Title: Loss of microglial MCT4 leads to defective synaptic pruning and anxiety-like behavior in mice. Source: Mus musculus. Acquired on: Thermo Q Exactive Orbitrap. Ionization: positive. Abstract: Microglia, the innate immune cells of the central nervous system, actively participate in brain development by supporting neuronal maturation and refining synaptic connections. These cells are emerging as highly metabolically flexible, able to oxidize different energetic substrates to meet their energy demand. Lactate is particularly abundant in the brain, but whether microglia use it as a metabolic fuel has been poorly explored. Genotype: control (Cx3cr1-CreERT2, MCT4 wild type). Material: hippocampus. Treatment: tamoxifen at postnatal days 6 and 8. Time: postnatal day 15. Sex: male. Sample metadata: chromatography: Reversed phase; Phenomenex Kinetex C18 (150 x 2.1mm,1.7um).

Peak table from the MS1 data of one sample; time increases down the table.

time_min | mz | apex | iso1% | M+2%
1.94 | 102.034 | 5.0e5 | - | -
1.94 | 111.020 | 3.3e5 | - | -
1.94 | 520.340 | 8.7e4 | 37 | -
1.94 | 385.274 | 1.2e4 | - | -
1.94 | 745.558 | 1.1e4 | - | -
1.94 | 774.600 | 9.6e3 | - | -
1.95 | 764.523 | 2.5e4 | - | -
1.95 | 741.526 | 1.1e4 | - | -
1.95 | 814.629 | 1.0e4 | - | -
1.95 | 526.313 | 8.2e3 | - | -
1.95 | 751.575 | 6.5e3 | - | -
1.96 | 372.311 | 4.7e5 | 23 | 3
1.96 | 335.222 | 1.1e5 | - | -
1.96 | 374.212 | 6.2e4 | - | -
1.96 | 317.212 | 5.6e4 | - | -
1.96 | 753.561 | 2.1e4 | - | -
1.96 | 796.585 | 1.9e4 | 47 | -
1.96 | 111.522 | 1.5e4 | - | -
1.96 | 300.290 | 3.9e5 | 21 | -
1.96 | 784.586 | 2.5e5 | 49 | -
1.96 | 282.279 | 1.4e5 | 18 | -
1.96 | 730.594 | 1.2e5 | - | -
1.96 | 84.619 | 1.0e5 | - | -
1.96 | 730.539 | 6.5e4 | - | -
1.96 | 836.615 | 6.1e4 | - | -
1.96 | 104.107 | 5.8e4 | - | -
1.96 | 214.180 | 5.3e4 | - | -
1.96 | 813.616 | 4.4e4 | - | -
1.96 | 790.538 | 4.2e4 | - | -
1.96 | 482.325 | 4.2e4 | - | -
1.96 | 788.548 | 3.8e4 | - | -
1.96 | 81.617 | 3.2e4 | - | -
1.96 | 99.081 | 3.1e4 | - | -
1.96 | 760.656 | 3.1e4 | - | -
1.96 | 90.009 | 2.9e4 | - | -
1.96 | 798.540 | 2.5e4 | - | -
1.96 | 794.564 | 2.5e4 | - | -
1.96 | 839.635 | 2.3e4 | - | -
1.96 | 744.553 | 2.1e4 | - | -
1.96 | 90.177 | 2.0e4 | - | -
1.96 | 327.272 | 2.0e4 | - | -
1.96 | 778.572 | 1.8e4 | - | -
1.96 | 768.590 | 1.8e4 | 54 | -
1.96 | 740.523 | 1.8e4 | - | -
1.96 | 284.295 | 1.7e4 | - | -
1.96 | 81.729 | 1.7e4 | - | -
1.96 | 365.801 | 1.7e4 | - | -
1.96 | 737.579 | 1.6e4 | - | -
1.96 | 813.054 | 1.6e4 | 61 | -
1.96 | 133.101 | 1.6e4 | - | -
1.96 | 620.393 | 1.5e4 | - | -
1.96 | 81.505 | 1.4e4 | - | -
1.96 | 84.395 | 1.4e4 | - | -
1.96 | 884.543 | 1.3e4 | - | -
1.96 | 125.096 | 1.3e4 | - | -
1.96 | 531.328 | 1.3e4 | - | -
1.96 | 125.000 | 1.3e4 | - | -
1.96 | 190.144 | 1.1e4 | - | -
1.96 | 744.589 | 1.1e4 | - | -
1.96 | 343.267 | 1.1e4 | - | -
1.96 | 636.387 | 1.1e4 | - | -
1.96 | 704.578 | 1.0e4 | - | -
1.96 | 634.408 | 9.9e3 | - | -
1.96 | 87.510 | 9.9e3 | - | -
1.96 | 578.346 | 9.5e3 | - | -
1.96 | 794.605 | 8.9e3 | - | -
1.96 | 581.365 | 8.4e3 | - | -
1.98 | 313.237 | 1.4e4 | - | -
1.98 | 83.063 | 2.5e5 | - | -
1.98 | 110.522 | 2.2e5 | - | -
1.98 | 388.227 | 1.4e5 | 21 | -
1.98 | 83.065 | 7.7e4 | - | -
1.98 | 331.248 | 4.9e4 | - | -
1.98 | 132.035 | 2.1e4 | - | -
1.98 | 760.677 | 6.8e3 | - | -
1.98 | 795.572 | 6.6e3 | - | -
1.98 | 158.964 | 6.6e3 | - | -
1.99 | 774.030 | 4.0e3 | - | -
2.00 | 246.152 | 9.6e4 | 14 | -
2.00 | 166.112 | 9.5e3 | - | -
2.00 | 331.217 | 7.0e3 | - | -
2.00 | 881.515 | 4.1e3 | - | -
2.00 | 163.076 | 3.8e4 | - | -
2.00 | 136.022 | 8.8e3 | - | -
2.01 | 261.110 | 3.1e4 | - | -
2.01 | 239.128 | 2.8e4 | - | -
2.01 | 404.222 | 5.4e3 | - | -
2.01 | 864.647 | 3.8e3 | - | -
2.02 | 89.506 | 5.8e4 | 9 | -
2.02 | 228.196 | 4.8e4 | - | -
2.02 | 566.346 | 2.1e4 | 28 | -
2.02 | 132.035 | 8.5e3 | - | -
2.02 | 402.735 | 4.9e3 | - | -
2.02 | 423.740 | 4.3e3 | - | -
2.02 | 860.510 | 3.6e3 | - | -
2.03 | 325.238 | 2.1e4 | 22 | -
2.03 | 760.642 | 1.5e4 | 45 | -
2.03 | 81.617 | 1.4e4 | - | -
2.03 | 81.393 | 1.2e4 | - | -
2.03 | 87.399 | 1.1e4 | - | -
